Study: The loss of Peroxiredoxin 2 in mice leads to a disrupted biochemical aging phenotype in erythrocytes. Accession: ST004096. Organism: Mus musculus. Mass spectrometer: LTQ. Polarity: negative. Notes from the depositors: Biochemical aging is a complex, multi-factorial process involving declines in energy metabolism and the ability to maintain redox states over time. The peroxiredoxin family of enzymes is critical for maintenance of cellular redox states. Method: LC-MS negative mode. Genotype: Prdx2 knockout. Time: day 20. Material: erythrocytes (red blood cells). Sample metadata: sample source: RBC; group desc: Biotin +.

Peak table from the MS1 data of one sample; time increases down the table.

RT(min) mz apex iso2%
1.23 355.0 1.5e3 -
1.23 623.6 1.3e3 -
1.23 329.3 1.1e3 -
1.23 286.4 9.5e2 -
1.24 320.3 2.8e3 -
1.24 160.3 1.5e3 -
1.24 304.0 9.8e2 -
1.25 566.1 1.7e3 -
1.27 326.1 2.9e3 -
1.27 373.5 1.2e3 -
1.27 748.2 2.0e3 -
1.28 532.9 1.3e3 -
1.29 261.1 1.1e3 -
1.29 328.6 1.1e3 -
1.30 696.3 1.3e3 -
1.30 360.2 1.2e3 -
1.31 330.7 1.2e3 -
1.32 274.3 4.9e3 -
1.32 683.9 2.2e3 -
1.32 699.9 2.0e3 -
1.32 694.2 2.0e3 -
1.32 745.3 1.5e3 -
1.32 761.5 9.8e2 -
1.33 540.1 5.0e3 -
1.33 679.6 4.2e3 -
1.33 697.7 2.9e3 -
1.33 994.6 1.9e3 -
1.33 757.2 1.2e3 -
1.33 759.9 1.0e3 -
1.34 236.2 1.1e3 -
1.34 678.2 1.0e3 -
1.34 682.1 3.3e3 -
1.34 350.2 1.8e3 -
1.35 178.2 1.5e3 -
1.36 224.2 4.2e3 -
1.36 258.7 1.1e3 -
1.36 344.6 1.0e3 -
1.37 329.6 1.1e3 -
1.37 246.0 1.4e3 -
1.38 243.2 3.5e3 -
1.38 244.2 1.8e3 -
1.38 328.9 1.0e3 -
1.39 465.9 3.8e3 -
1.39 240.5 2.2e3 -
1.39 216.1 9.7e2 -
1.40 218.1 1.3e4 -
1.40 194.2 8.2e3 -
1.40 402.3 2.8e3 17
1.40 233.1 2.0e3 -
1.40 267.0 6.3e3 -
1.40 166.1 4.0e3 -
1.40 217.0 2.8e3 -
1.40 193.1 2.4e3 -
1.40 266.3 1.5e3 -
1.40 246.5 1.5e3 -
1.40 670.1 1.2e3 -
1.40 300.4 1.0e3 -
1.41 130.2 7.1e3 -
1.41 194.0 5.6e3 -
1.41 375.1 1.3e3 -
1.41 305.1 1.1e3 -
1.41 289.2 1.0e3 -
1.42 407.0 6.8e3 10
1.42 376.1 1.1e3 -
1.43 459.0 1.3e3 -
1.43 316.5 1.2e3 -
1.43 156.2 1.5e3 -
1.44 250.3 1.4e3 -
1.45 334.3 1.0e3 -
1.46 377.0 9.2e3 -
1.46 246.9 1.5e3 -
1.46 316.8 1.3e3 -
1.46 210.2 1.0e3 -
1.47 286.3 9.5e2 -
1.47 120.3 2.6e3 -
1.47 270.3 1.7e3 -
1.47 242.1 1.3e3 -
1.48 239.1 1.8e3 -
1.48 259.1 1.6e3 -
1.48 285.4 1.2e3 -
1.49 266.8 1.3e3 -
1.50 280.7 1.0e3 -
1.51 268.2 1.1e3 -
1.52 228.0 4.3e3 -
1.53 302.2 2.5e3 28
1.53 160.3 1.6e3 -
1.53 267.2 1.6e3 -
1.53 301.1 1.3e3 -
1.53 378.2 2.7e3 -
1.53 242.2 1.5e3 -
1.53 218.1 1.1e3 -
1.53 298.7 1.1e3 -
1.53 266.1 1.1e3 -
1.54 363.0 5.7e3 -
1.54 237.1 2.3e3 -
1.56 259.1 2.5e3 -
1.56 207.0 1.5e3 -
1.56 315.2 9.9e2 -
1.57 240.2 9.9e2 -
1.58 244.2 1.4e3 -
1.59 202.2 1.5e3 -
1.60 244.9 2.4e3 -
1.60 266.5 1.4e3 -
1.60 286.6 1.2e3 -
1.60 317.6 1.2e4 -
1.61 469.0 1.1e3 -
1.61 110.3 1.0e3 -
1.62 364.2 2.4e3 -
1.62 156.2 1.2e3 -
1.62 366.2 1.1e3 -
1.63 252.4 1.0e3 -
1.63 528.9 3.0e3 13
1.63 196.0 2.1e3 -
1.63 410.1 1.7e3 -
1.63 422.1 9.5e2 -
1.64 420.2 2.3e3 -
1.64 204.2 1.1e3 -
1.65 217.0 1.5e3 -
1.66 264.2 1.2e3 -
1.66 429.2 1.0e3 -
1.66 258.3 9.5e2 -
1.66 182.3 4.2e3 -
1.66 236.1 2.8e3 -
1.67 190.2 3.1e3 -
1.67 316.6 2.0e3 -
1.67 410.0 2.0e3 -
1.67 245.9 1.3e3 -
1.68 662.1 2.9e3 24
1.68 398.2 2.8e3 -
1.69 234.2 9.6e2 -
1.70 244.6 2.2e3 -
1.70 251.0 1.5e3 -
1.71 363.2 1.5e3 -
1.72 383.2 1.3e3 -
1.72 350.5 1.0e3 -
1.73 443.0 4.0e3 9
1.73 293.1 9.6e2 -
1.74 662.2 2.7e3 -
1.74 261.1 1.8e3 -
1.74 274.9 1.1e3 -
1.75 328.7 1.5e3 -
1.76 420.9 1.6e3 -
1.76 156.2 1.6e3 -
1.77 144.3 2.8e3 -
1.77 285.3 1.0e3 -
1.80 222.3 1.4e3 -
1.81 244.8 2.4e3 -
1.81 457.0 1.1e3 -
1.82 434.3 2.1e3 -
1.82 498.0 1.8e3 26
1.83 328.7 1.3e3 -
1.83 144.3 2.6e3 -
1.83 258.9 1.1e3 -
1.85 341.1 2.6e3 -
1.85 387.0 1.6e3 -
1.85 286.6 9.6e2 -
1.85 429.1 9.5e2 -
1.86 193.1 5.0e3 -
1.86 271.3 1.1e3 -
1.87 244.2 1.1e3 -
1.88 443.1 1.3e3 -
1.88 286.3 9.5e2 -
1.89 367.2 6.3e3 8
1.89 120.3 3.0e3 -
1.89 271.9 2.4e3 -
1.89 239.1 1.8e3 -
1.89 237.0 1.4e3 -
1.89 301.1 1.3e3 -
1.89 233.2 6.8e3 -
1.89 232.2 3.8e3 -
1.89 344.1 3.5e3 -
1.89 208.1 1.6e3 -
1.89 562.1 1.6e3 -
1.89 359.2 1.5e3 -
1.89 773.3 1.1e3 -
1.89 715.3 9.9e2 -
1.90 218.0 7.2e3 -
1.90 170.3 5.1e3 -
1.90 268.0 2.5e3 -
1.90 216.1 1.4e3 -
1.91 451.1 1.4e3 -
1.92 265.0 1.1e3 -
1.92 274.3 9.6e2 -
1.92 528.9 2.4e3 -
1.93 435.0 1.0e4 13
1.93 434.3 1.6e3 -
1.93 519.0 1.0e3 -
1.94 377.2 2.5e3 -
1.94 217.0 1.7e3 -
1.94 295.2 1.5e3 -
1.95 223.1 8.1e3 -
1.95 443.0 2.8e3 -
1.95 221.1 2.7e3 -
1.95 351.2 1.1e3 -
1.95 220.3 1.0e3 -
1.95 267.0 1.4e3 -
1.97 586.3 1.0e3 -
1.98 528.8 2.3e3 -
1.98 176.3 1.5e3 -
1.99 178.2 3.3e3 -
